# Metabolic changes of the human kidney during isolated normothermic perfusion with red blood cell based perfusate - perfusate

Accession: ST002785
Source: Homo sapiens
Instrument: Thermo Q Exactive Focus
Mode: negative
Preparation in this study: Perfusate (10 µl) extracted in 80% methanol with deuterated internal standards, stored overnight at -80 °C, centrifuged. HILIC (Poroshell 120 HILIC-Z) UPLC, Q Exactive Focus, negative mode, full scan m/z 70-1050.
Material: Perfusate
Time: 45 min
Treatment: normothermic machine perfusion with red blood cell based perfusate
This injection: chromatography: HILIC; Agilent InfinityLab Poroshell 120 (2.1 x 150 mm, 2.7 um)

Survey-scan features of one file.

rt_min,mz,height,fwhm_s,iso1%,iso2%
11.54,204.015,5.1e4,4,-,-
11.54,119.069,4.8e4,10,-,-
11.54,306.083,4.7e4,7,-,-
11.54,196.902,4.4e4,9,-,-
11.54,210.910,4.2e4,11,-,-
11.54,370.053,3.7e4,13,-,-
11.55,178.972,2.1e5,9,-,-
11.55,274.872,1.5e5,5,-,-
11.55,195.906,1.5e5,7,-,-
11.55,371.085,5.3e4,8,-,-
11.55,252.924,4.4e4,5,-,-
11.55,159.965,4.0e4,8,-,-
11.56,98.972,2.0e5,20,-,-
11.56,254.913,1.4e5,5,-,-
11.56,162.041,8.7e4,12,-,-
11.56,216.928,5.2e4,7,-,-
11.56,159.077,4.2e4,5,-,-
11.56,189.004,4.1e4,16,-,-
11.56,125.900,3.9e4,3,-,-
11.56,238.918,6.1e4,4,-,-
11.56,192.911,5.2e4,8,-,-
11.56,272.883,4.5e4,5,-,-
11.56,439.086,4.1e4,8,-,-
11.56,232.998,3.9e4,11,-,-
11.56,203.019,3.7e4,8,-,-
11.57,176.936,1.5e5,6,-,-
11.57,178.951,9.3e4,4,-,-
11.57,98.974,6.4e4,11,-,-
11.58,367.047,8.0e4,9,-,-
11.58,140.986,6.2e4,21,-,-
11.58,258.877,5.6e4,5,-,-
11.58,288.949,5.3e4,3,-,-
11.58,197.895,1.1e5,5,16,-
11.58,168.980,6.9e4,91,-,-
11.58,203.916,5.1e4,5,-,-
11.58,175.946,3.3e4,7,-,-
11.59,389.050,7.5e4,2,-,-
11.59,181.900,6.5e4,5,-,-
11.59,186.965,3.2e4,5,-,-
11.59,234.933,1.6e5,3,-,-
11.59,314.889,1.3e5,2,-,-
11.59,314.899,1.2e5,3,-,-
11.59,386.039,9.9e4,2,-,-
11.60,541.053,3.6e4,3,-,-
11.62,370.910,8.9e4,5,-,-
11.63,125.900,4.7e4,4,-,-
11.63,294.915,1.5e5,6,-,-
11.64,123.902,9.3e4,33,-,-
11.64,122.022,3.3e4,34,-,-
11.64,154.966,6.0e4,2,-,-
11.64,292.926,5.9e4,4,-,-
11.65,484.024,6.0e4,3,-,-
11.65,325.184,5.0e4,2,-,-
11.65,446.873,8.4e4,2,-,-
11.65,378.912,6.9e4,3,-,-
11.66,115.004,8.8e4,9,-,-
11.67,120.035,1.2e5,306,-,-
11.67,236.971,7.7e4,3,-,-
11.67,640.002,1.5e5,1,-,-
11.67,504.994,6.0e4,4,-,-
11.68,78.956,2.8e5,1,-,-
11.68,314.889,7.7e4,3,-,-
11.68,585.972,5.3e4,2,-,-
11.68,679.123,9.2e4,3,-,-
11.69,76.979,2.1e5,3,-,-
11.69,201.026,1.9e5,6,-,-
11.69,186.929,1.5e5,3,-,-
11.69,820.371,1.1e5,4,-,-
11.69,354.928,8.6e4,2,-,-
11.69,570.800,8.5e4,3,-,-
11.69,436.884,7.3e4,2,-,-
11.70,289.076,2.7e5,5,-,-
11.70,624.860,2.1e5,9,-,-
11.70,663.852,1.2e5,3,-,-
11.70,118.999,1.0e5,6,-,-
11.70,890.776,9.2e4,2,-,-
11.70,79.966,9.1e4,3,-,-
11.70,351.103,2.0e5,3,-,-
11.70,202.988,1.6e5,3,-,-
11.70,446.027,1.4e5,3,-,-
11.70,350.049,1.1e5,3,-,-
11.71,133.014,3.1e5,16,-,-
11.71,111.009,2.2e5,15,-,-
11.71,76.979,2.9e5,6,-,-
11.71,175.007,2.9e5,3,-,-
11.71,643.324,2.2e5,6,-,-
11.71,751.834,1.8e5,3,-,-
11.71,360.949,1.4e5,5,-,-
11.71,564.835,9.5e4,4,-,-
11.72,156.895,3.0e5,6,-,-
11.72,534.070,2.0e5,13,-,-
11.72,563.182,1.3e5,3,-,-
11.72,260.077,1.1e5,5,-,-
11.73,467.047,1.8e5,13,-,-
11.73,813.964,1.6e5,14,-,-
11.73,615.368,1.6e5,3,-,-
11.73,801.816,2.9e5,3,-,-
11.73,205.035,2.3e5,10,-,-
11.73,555.343,2.2e5,10,49,-
11.73,270.908,1.4e5,8,-,-
11.73,357.910,1.4e5,13,-,-
11.73,977.774,1.4e5,2,-,-
11.74,724.827,2.8e5,9,-,-
11.74,173.282,2.5e5,5,-,-
11.74,176.655,2.3e5,14,-,-
11.74,534.871,1.9e5,11,-,-
11.74,759.764,1.3e5,2,-,-
11.74,354.927,1.2e5,3,-,-
11.74,378.952,1.1e5,5,-,-
11.74,467.362,2.3e5,5,-,-
11.74,353.927,2.3e5,10,-,-
11.74,568.840,2.2e5,10,-,-
11.74,935.892,1.6e5,4,-,-
11.74,908.350,1.5e5,8,-,-
11.74,350.049,1.4e5,6,-,-
11.75,704.850,2.7e5,10,-,-
11.75,639.006,2.4e5,14,-,-
11.75,403.832,2.2e5,13,-,-
11.75,642.824,2.0e5,6,-,-
11.75,703.348,3.0e5,9,-,-
11.76,554.844,2.4e5,9,-,-
11.76,272.887,2.0e5,23,-,-
11.76,626.838,1.9e5,14,-,-
11.76,394.872,1.4e5,8,-,-
11.76,79.966,9.6e4,8,-,-
11.76,995.328,2.9e5,8,-,-
11.76,445.034,2.6e5,8,-,-
11.76,366.983,2.1e5,9,-,-
11.76,907.852,2.1e5,7,-,-
11.76,731.893,1.8e5,10,-,-
11.76,802.801,1.5e5,3,-,-
11.77,759.935,2.9e5,15,-,-
11.77,234.975,2.3e5,11,-,-
11.77,450.845,1.4e5,8,-,-
11.77,70.419,1.3e5,11,-,-
11.77,149.009,1.8e5,11,-,-
11.78,93.982,1.2e5,18,-,-
11.79,640.003,2.0e5,8,-,-
11.79,465.042,1.9e5,3,-,-
11.79,975.296,3.1e5,10,-,-
11.79,974.274,1.6e5,10,-,-
11.80,120.035,1.5e5,6,-,-
11.80,156.895,2.8e5,8,-,-
11.80,819.872,2.2e5,9,-,-
11.80,889.794,1.7e5,8,-,-
11.81,76.979,2.5e5,3,-,-
11.81,388.867,2.2e5,12,-,-
11.81,252.944,1.6e5,12,-,-
11.81,117.019,1.0e5,2,-,-
11.81,85.029,1.0e5,3,-,-
11.81,173.282,2.3e5,9,-,-
11.81,625.855,2.1e5,14,-,-
11.81,332.083,9.4e4,2,-,-
11.82,394.836,2.5e5,14,-,-
11.83,570.800,1.9e5,10,-,-
11.83,714.819,2.3e5,5,-,-
11.83,538.858,1.1e5,4,-,-
11.84,195.935,2.5e5,13,-,-
11.84,548.844,1.7e5,3,-,-
11.84,935.892,1.4e5,4,-,-
11.85,193.024,1.8e5,6,-,-
11.85,412.847,1.3e5,9,-,-
11.85,156.999,2.9e5,5,-,-
11.85,393.877,2.4e5,19,-,-
11.85,201.413,2.3e5,11,-,-
11.86,584.975,1.2e5,10,-,-
11.86,640.003,1.8e5,5,-,-
11.86,117.019,1.2e5,13,-,-
11.86,294.890,1.0e5,4,-,-
11.86,88.040,7.9e4,9,-,-
11.87,159.103,1.8e5,483,-,-
11.87,217.003,1.6e5,13,-,-
11.87,426.021,3.0e5,13,-,-
11.87,394.873,1.4e5,5,-,-
11.87,360.957,9.3e4,2,-,-
11.88,174.908,2.7e5,6,-,-
11.88,180.900,1.9e5,15,-,-
11.88,162.894,1.7e5,12,-,-
11.88,172.901,1.6e5,14,-,-
11.88,161.045,1.5e5,3,-,-
11.88,276.880,1.4e5,6,-,-
11.88,313.356,9.0e4,6,-,-
11.89,118.999,7.3e4,3,-,-
11.90,177.964,1.6e5,10,-,-
11.90,450.845,1.6e5,12,-,-
11.90,348.105,1.4e5,4,-,-
11.90,320.062,1.2e5,9,-,-
11.90,159.894,1.3e5,9,-,-
11.91,342.938,2.0e5,10,-,-
11.91,118.999,6.8e4,10,-,-
11.91,117.004,1.3e5,12,-,-
11.91,879.807,6.3e4,4,-,-
11.92,76.979,2.2e5,8,-,-
11.92,121.039,2.0e5,696,-,-
11.92,109.041,9.8e4,7,-,-
11.92,351.102,2.2e5,2,-,-
11.92,201.026,1.7e5,12,-,-
11.92,256.871,9.6e4,7,-,-
11.93,143.071,9.3e4,6,-,-
11.93,554.845,7.7e4,2,-,-
11.93,820.372,6.0e4,4,-,-
11.94,193.911,1.4e5,15,-,-
11.94,160.892,9.4e4,4,-,-
11.94,302.836,6.8e4,7,-,-
11.94,294.999,8.3e4,7,-,-
11.95,85.029,9.7e4,6,-,-
11.95,294.890,6.9e4,6,-,-
11.95,975.295,5.9e4,4,-,-
11.95,366.044,5.2e4,3,-,-
11.95,171.139,1.1e5,4,-,-
11.95,171.104,8.9e4,4,-,-
11.95,360.957,7.7e4,4,-,-
11.95,819.872,5.6e4,3,-,-
11.96,196.914,2.4e5,15,-,-
11.96,194.410,1.5e5,5,-,-
11.96,378.912,7.6e4,5,-,-
11.96,161.046,6.9e4,2,-,-
11.96,154.062,5.6e4,3,-,-
11.96,436.885,4.7e4,4,-,-
11.96,351.094,2.3e5,10,-,-
11.96,270.908,9.7e4,10,-,-
11.96,156.012,7.1e4,4,-,-
11.97,174.900,1.7e5,3,-,-
11.97,724.829,8.9e4,2,-,-
11.97,90.028,6.7e4,12,-,-
11.97,87.045,5.3e4,3,-,-
11.98,174.890,2.8e5,2,-,-
11.98,156.895,1.9e5,7,-,-
11.98,165.951,1.3e5,6,-,-
11.98,350.749,1.2e5,9,-,-
11.98,157.087,8.3e4,3,-,-
11.98,164.895,8.0e4,3,-,-
11.98,129.092,6.8e4,10,-,-
11.98,173.283,1.1e5,3,-,-
11.99,141.092,3.9e4,3,-,-
12.00,348.865,5.3e4,2,-,-
12.00,140.986,4.8e4,3,-,-
12.00,161.046,6.6e4,2,-,-
12.01,174.905,1.6e5,3,-,-
12.01,182.093,8.4e4,3,-,-
12.01,160.893,7.1e4,7,-,-
12.02,173.281,8.8e4,3,-,-
12.02,149.072,6.5e4,11,-,-
12.02,119.070,5.7e4,9,-,-
12.02,158.893,5.5e4,4,-,-
12.03,181.071,7.1e4,2,-,-
12.03,79.957,3.7e4,6,-,-
12.03,902.751,3.5e4,2,-,-
12.03,234.379,7.1e4,9,-,-
12.03,164.895,6.4e4,3,-,-
12.04,897.783,7.1e4,8,-,-
12.04,164.011,5.8e4,3,-,-
12.04,585.974,3.6e4,3,-,-
12.05,393.856,7.8e4,8,-,-
12.05,935.890,4.6e4,3,-,-
12.05,122.024,3.3e4,2,-,-
12.05,332.084,1.2e5,34,-,-
12.05,721.824,1.2e5,6,-,-
12.05,633.844,8.5e4,4,-,-
12.05,545.862,6.9e4,6,-,-
12.05,125.900,4.9e4,10,-,-
12.05,985.763,4.6e4,2,-,-
12.06,307.876,1.8e5,10,-,-
12.06,171.140,9.3e4,7,-,-
12.06,809.804,7.4e4,4,-,-
12.06,349.099,7.4e4,7,-,-
12.06,157.087,6.4e4,4,-,-
12.06,154.062,5.4e4,11,-,-
12.06,236.971,5.3e4,9,-,-
12.06,484.025,4.8e4,4,-,-
12.06,182.094,8.2e4,4,-,-
12.06,280.389,4.2e4,9,-,-
12.07,174.907,1.6e5,8,-,-
12.07,174.900,1.5e5,3,-,-
12.07,350.739,9.2e4,3,-,-
12.07,166.023,6.2e4,5,-,-
12.07,136.991,4.3e4,6,-,-
12.07,194.410,1.1e5,24,-,-
12.07,465.042,4.9e4,10,-,-
12.07,156.012,4.7e4,8,-,-
12.07,446.027,4.1e4,4,-,-
12.07,123.989,3.7e4,4,-,-
12.08,99.006,1.3e5,14,-,-
12.08,351.100,8.0e4,3,-,-
12.08,157.005,7.1e4,8,-,-
12.08,306.876,1.9e5,5,-,-
12.08,348.104,9.9e4,9,-,-
12.09,652.821,7.4e4,5,-,-
12.09,111.000,5.6e4,9,-,-
12.09,253.032,5.5e4,5,-,-
12.09,366.044,4.2e4,9,-,-
12.10,241.217,5.4e4,10,-,-
12.10,797.888,5.3e4,14,-,-
12.10,79.957,4.0e4,2,-,-
12.10,740.802,1.8e5,11,-,-
12.10,177.964,8.2e4,3,-,-
12.10,162.982,7.9e4,20,-,-
12.10,187.107,7.0e4,7,-,-
12.10,240.020,6.4e4,10,-,-
12.10,157.087,6.0e4,3,-,-
12.10,158.046,5.7e4,3,-,-
12.10,250.145,5.7e4,31,-,-
12.10,916.762,5.7e4,10,-,-
12.10,154.966,4.2e4,13,-,-
12.11,414.980,1.3e5,12,-,-
12.11,175.007,1.1e5,3,-,-
12.11,164.011,6.0e4,16,-,-
12.11,147.066,5.0e4,10,-,-
12.11,281.248,4.8e4,12,-,-
12.11,96.960,4.5e4,9,-,-
12.11,171.139,1.0e5,3,-,-
12.11,501.995,6.3e4,15,-,-
12.12,175.005,1.2e5,7,-,-
12.12,245.015,3.6e4,6,-,-
12.12,310.898,7.0e4,3,-,-
12.12,583.819,6.0e4,3,-,-
12.12,315.254,3.8e4,11,-,-
12.12,428.102,3.5e4,6,-,-
12.12,151.040,3.2e4,2,-,-
12.13,828.781,7.0e4,9,-,-
12.13,167.985,3.5e4,7,-,-
12.13,838.348,3.5e4,3,-,-
12.13,253.032,3.3e4,2,-,-
12.13,173.282,7.5e4,5,-,-
12.14,123.022,1.2e5,24,-,-
12.14,196.895,6.9e4,5,-,-
12.14,621.929,6.7e4,12,-,-
12.14,199.171,5.9e4,10,-,-
12.14,152.035,5.5e4,22,-,-
12.14,444.796,4.3e4,13,-,-
12.14,256.966,3.9e4,9,-,-
12.14,276.886,3.9e4,3,-,-
12.14,445.794,3.2e4,3,-,-
12.14,373.905,3.2e4,2,-,-
12.15,389.880,1.5e5,14,-,-
12.15,566.839,1.3e5,15,-,-
12.15,241.012,9.3e4,10,-,-
12.15,182.094,7.3e4,4,-,-
12.15,134.865,5.6e4,4,-,-
12.15,143.035,4.2e4,9,-,-
12.15,153.992,3.6e4,10,-,-
12.15,341.317,3.6e4,3,-,-
12.15,149.072,8.1e4,7,-,-
12.15,565.843,8.1e4,12,-,-
12.15,351.099,5.8e4,2,-,-
12.15,157.087,5.6e4,4,-,-
12.15,149.009,4.2e4,7,-,-
12.15,139.000,4.2e4,7,-,-
12.15,145.050,3.6e4,12,-,-
12.15,85.999,3.3e4,17,-,-
12.16,140.012,6.8e4,10,-,-
12.17,109.041,1.1e5,5,-,-
12.17,778.757,8.5e4,9,-,-
12.17,675.960,6.6e4,10,-,-
12.18,213.916,2.2e5,16,-,-
12.18,264.961,5.1e4,13,-,-
12.18,144.111,4.0e4,13,-,-
12.18,446.074,7.6e4,15,-,-
12.18,248.973,4.3e4,11,-,-
12.18,353.928,4.2e4,4,-,-
12.18,406.876,3.7e4,10,-,-
12.18,157.035,3.4e4,14,-,-
12.19,276.972,8.3e4,13,-,-
12.19,168.050,8.3e4,3,-,-
12.19,234.379,5.9e4,3,-,-
12.19,135.045,3.5e4,7,-,-
12.19,119.976,3.4e4,3,-,-
12.19,134.866,3.4e4,6,-,-
12.19,258.944,3.3e4,3,-,-
12.19,214.916,1.9e5,17,-,-
12.19,128.035,1.4e5,5,-,-
12.19,348.845,8.6e4,10,-,-
12.19,350.742,5.9e4,3,-,-
12.19,410.845,5.5e4,13,-,-
12.19,452.937,5.2e4,5,-,-
12.19,562.764,4.0e4,9,-,-
12.20,172.958,6.5e4,7,-,-
12.20,296.873,5.8e4,14,-,-
12.20,123.989,3.9e4,15,-,-
12.20,194.946,8.3e4,16,-,-
12.20,228.004,4.0e4,3,-,-
12.21,115.007,3.1e5,8,-,-
12.21,290.890,2.1e5,15,-,-
12.21,430.832,5.1e4,4,-,-
12.22,464.788,2.5e5,11,-,-
12.22,151.051,3.9e4,2,-,-
12.22,311.353,3.8e4,10,-,-
12.22,428.830,1.9e5,12,-,-
12.22,175.005,1.2e5,7,-,-
12.22,640.751,1.0e5,11,-,-
12.22,174.900,1.0e5,5,-,-
12.22,467.047,1.0e5,10,-,-
12.22,445.080,8.3e4,11,-,-
12.22,157.043,7.5e4,12,-,-
12.22,182.094,7.5e4,5,-,-
12.22,481.988,7.4e4,5,-,-
12.22,671.799,5.4e4,8,-,-
12.22,309.900,5.4e4,9,-,-
12.22,196.926,5.1e4,5,-,-
12.22,847.759,4.3e4,10,-,-
